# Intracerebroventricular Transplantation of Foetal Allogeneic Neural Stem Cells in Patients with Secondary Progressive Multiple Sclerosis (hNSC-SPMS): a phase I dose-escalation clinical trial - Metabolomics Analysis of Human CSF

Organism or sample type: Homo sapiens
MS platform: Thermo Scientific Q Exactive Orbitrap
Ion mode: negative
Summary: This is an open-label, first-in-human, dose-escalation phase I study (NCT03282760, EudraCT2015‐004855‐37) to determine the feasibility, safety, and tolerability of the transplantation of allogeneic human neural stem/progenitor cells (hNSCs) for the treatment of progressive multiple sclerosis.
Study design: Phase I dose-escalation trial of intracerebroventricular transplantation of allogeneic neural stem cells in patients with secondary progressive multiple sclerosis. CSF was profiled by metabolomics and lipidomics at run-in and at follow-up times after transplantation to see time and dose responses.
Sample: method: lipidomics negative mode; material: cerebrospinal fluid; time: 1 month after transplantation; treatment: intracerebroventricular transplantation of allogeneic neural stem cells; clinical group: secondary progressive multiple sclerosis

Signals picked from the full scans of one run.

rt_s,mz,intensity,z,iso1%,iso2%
141,125.0708,1.6e4,-,-,-
141,232.9243,1.2e5,-,-,-
141,208.9755,1.2e5,-,-,-
141,164.8179,1.2e5,-,-,-
141,579.0708,1.1e5,1,46,33
141,457.0644,9.3e4,-,-,-
141,507.1390,9.1e4,-,-,-
141,506.0151,9.1e4,1,43,-
141,305.9638,8.4e4,-,-,-
141,359.0476,8.0e4,-,-,-
141,490.9982,7.0e4,-,-,-
141,623.1264,6.6e4,-,-,-
141,731.0670,6.4e4,-,-,-
141,274.9719,6.2e4,-,-,-
141,306.9612,5.8e4,-,-,-
141,604.0879,5.6e4,-,-,-
141,525.0791,5.2e4,-,-,-
141,659.0271,4.7e4,-,-,-
141,465.0932,4.1e4,-,-,-
141,345.0318,3.0e4,-,-,-
142,244.9975,9.8e4,-,-,-
142,471.0665,9.4e4,-,-,-
142,287.0446,7.1e4,-,-,-
142,472.0668,6.9e4,-,-,-
142,432.3051,6.6e4,-,-,-
142,508.0304,5.6e4,-,-,-
142,655.0688,5.4e4,-,-,-
142,493.1243,5.2e4,-,-,-
142,388.8590,4.1e4,-,-,-
142,282.9858,3.8e4,-,-,-
142,675.1277,3.6e4,-,-,-
142,197.0927,3.0e4,-,-,-
143,283.1663,1.2e5,-,-,-
143,479.1083,7.3e4,-,-,-
143,473.1094,4.9e4,-,-,-
143,154.9463,4.4e4,-,-,-
143,302.0230,4.2e4,-,-,-
143,507.0481,3.6e4,-,-,-
143,583.0284,3.4e4,-,-,-
143,553.0699,2.6e4,-,-,-
143,150.0549,2.6e4,-,-,-
143,180.1021,4.3e4,-,-,-
143,491.9982,2.3e4,-,-,-
144,388.2714,1.2e5,-,-,-
144,655.4213,8.0e4,-,-,-
144,283.9948,5.7e4,-,-,-
144,371.1202,4.7e4,-,-,-
144,284.2677,4.3e4,-,-,-
144,583.1017,3.1e4,-,-,-
145,313.6579,8.2e4,-,-,-
145,311.1691,8.2e4,-,-,-
145,358.9933,7.7e4,-,-,-
145,297.5820,7.4e4,-,-,-
145,333.1382,6.6e4,-,-,-
145,506.0517,5.8e4,-,-,-
145,639.0353,5.4e4,-,-,-
145,166.9927,3.9e4,-,-,-
146,223.6808,1.1e5,-,-,-
146,159.9448,8.4e4,-,-,-
146,179.9042,6.7e4,-,-,-
146,527.0203,6.0e4,-,-,-
146,436.2057,5.2e4,-,-,-
146,286.1664,4.7e4,-,-,-
146,435.0088,3.6e4,-,-,-
146,191.0823,2.5e4,-,-,-
147,223.1179,1.1e5,-,-,-
147,598.1304,1.1e5,-,-,-
147,418.9590,8.8e4,-,-,-
147,477.2492,6.9e4,-,-,-
147,173.0244,4.9e4,-,-,-
147,356.9969,3.8e4,-,-,-
147,431.0176,7.0e4,-,-,-
147,238.9576,4.5e4,-,-,-
147,130.0398,3.0e4,-,-,-
148,170.1178,1.1e5,-,-,-
148,182.0816,5.5e4,-,-,-
148,177.1023,2.7e4,-,-,-
148,181.0975,8.0e4,-,-,-
148,339.2004,4.8e4,-,-,-
149,243.0601,1.1e5,-,-,-
149,554.3469,4.6e4,-,-,-
149,174.1126,3.5e4,-,-,-
149,127.0865,1.9e4,-,-,-
149,259.1189,8.2e4,-,-,-
149,531.0462,5.2e4,-,-,-
150,222.3179,7.4e4,-,-,-
150,303.0029,6.0e4,-,-,-
150,192.9807,5.6e4,-,-,-
150,455.0489,4.6e4,-,-,-
150,302.0229,3.5e4,-,-,-
150,269.1512,8.2e4,-,-,-
150,327.0940,6.7e4,-,-,-
151,253.0750,8.6e4,-,-,-
151,614.0759,7.5e4,-,-,-
151,721.1279,6.8e4,-,-,-
151,434.0117,6.4e4,-,-,-
151,157.0973,6.2e4,-,-,-
151,525.2494,4.8e4,-,-,-
151,198.1129,4.2e4,-,-,-
151,139.0865,4.0e4,-,-,-
151,567.0883,1.0e5,-,-,-
151,261.0419,1.0e5,-,-,-
151,613.0758,1.0e5,-,-,-
151,143.0701,3.0e4,-,-,-
152,227.0038,1.2e5,-,-,-
152,355.0007,6.1e4,-,-,-
153,849.2204,1.1e5,-,-,-
153,228.1599,1.0e5,-,-,-
153,242.0386,9.9e4,-,-,-
153,748.1435,8.5e4,-,-,-
153,430.6863,6.8e4,-,-,-
154,271.0130,1.1e5,-,-,-
154,224.6726,1.1e5,-,-,-
156,499.0719,1.2e5,-,-,-
156,204.1143,4.5e4,-,-,-
156,365.2674,1.2e5,-,-,-
156,735.0964,1.1e5,-,-,-
156,325.1844,4.7e4,-,-,-
158,253.2169,9.7e4,-,-,-
158,169.0974,7.4e4,-,-,-
158,148.0757,6.6e4,-,-,-
158,167.0816,5.6e4,-,-,-
158,167.0897,4.5e4,-,-,-
158,909.1880,1.1e5,1,74,-
159,659.0266,1.1e5,-,-,-
159,850.2205,9.3e4,-,-,-
159,185.1541,5.9e4,-,-,-
159,182.0816,4.2e4,-,-,-
159,223.1448,8.0e4,-,-,-
159,358.9928,7.2e4,-,-,-
160,613.0758,1.2e5,-,-,-
160,279.2333,7.1e4,-,-,-
161,359.0118,9.9e4,-,-,-
161,157.0973,5.5e4,-,-,-
161,141.0657,4.6e4,-,-,-
161,152.0707,3.6e4,-,-,-
161,1002.2181,1.1e5,-,-,-
161,311.1693,7.1e4,-,-,-
162,531.0468,1.2e5,-,-,-
162,579.0688,1.2e5,-,-,-
162,893.1564,1.2e5,-,-,-
162,1001.2162,1.0e5,-,-,-
162,407.2652,1.0e5,-,-,-
162,585.0992,6.8e4,-,-,-
162,232.9242,1.1e5,-,-,-
162,333.1384,8.1e4,-,-,-
162,305.9637,8.0e4,-,-,-
164,677.1289,1.2e5,-,-,-
164,274.9720,7.7e4,-,-,-
164,242.0384,7.1e4,-,-,-
165,430.0175,1.1e5,-,-,-
165,243.0356,9.7e4,-,-,-
165,225.3773,9.6e4,-,-,-
166,316.0577,1.2e5,-,-,-
166,179.9041,1.1e5,-,-,-
166,583.1382,1.1e5,-,-,-
166,371.1209,9.5e4,-,-,-
167,676.0979,1.1e5,-,-,-
167,597.1204,9.2e4,-,-,-
167,511.1174,8.6e4,-,-,-
167,317.0551,6.9e4,-,-,-
167,223.1187,8.7e4,-,-,-
168,436.2064,7.8e4,-,-,-
169,983.2056,1.2e5,-,-,-
169,985.2062,1.0e5,-,-,-
169,670.1209,9.7e4,-,-,-
169,418.9590,8.7e4,-,-,-
169,213.1852,8.1e4,-,-,-
170,433.0288,1.1e5,-,-,-
170,319.0341,8.0e4,-,-,-
170,202.9867,5.6e4,-,-,-
170,178.0977,5.4e4,-,-,-
170,507.0482,1.2e5,-,-,-
170,721.1285,1.0e5,-,-,-
172,150.0662,8.4e4,-,-,-
172,375.0245,1.2e5,-,-,-
172,984.2078,1.1e5,-,-,-
173,146.9648,1.0e5,-,-,-
173,283.1661,7.7e4,-,-,-
173,226.9867,1.1e5,-,-,-
173,432.0884,1.1e5,-,-,-
173,461.8402,1.0e5,-,-,-
173,355.0342,7.6e4,-,-,-
173,417.0728,7.2e4,-,-,-
175,242.1759,1.1e5,-,-,-
175,297.5811,9.0e4,-,-,-
175,164.8190,8.8e4,-,-,-
175,149.1984,6.6e4,-,-,-
175,208.9757,5.1e4,-,-,-
176,1071.2762,1.1e5,1,93,-
176,673.1476,1.0e5,-,-,-
176,316.0579,9.8e4,-,-,-
176,312.4986,8.7e4,-,-,-
176,530.1368,8.0e4,-,-,-
176,210.0662,6.3e4,-,-,-
176,148.8185,5.2e4,-,-,-
177,311.1690,7.4e4,-,-,-
177,525.2487,1.0e5,-,-,-
177,211.0635,4.3e4,-,-,-
178,660.0275,6.7e4,-,-,-
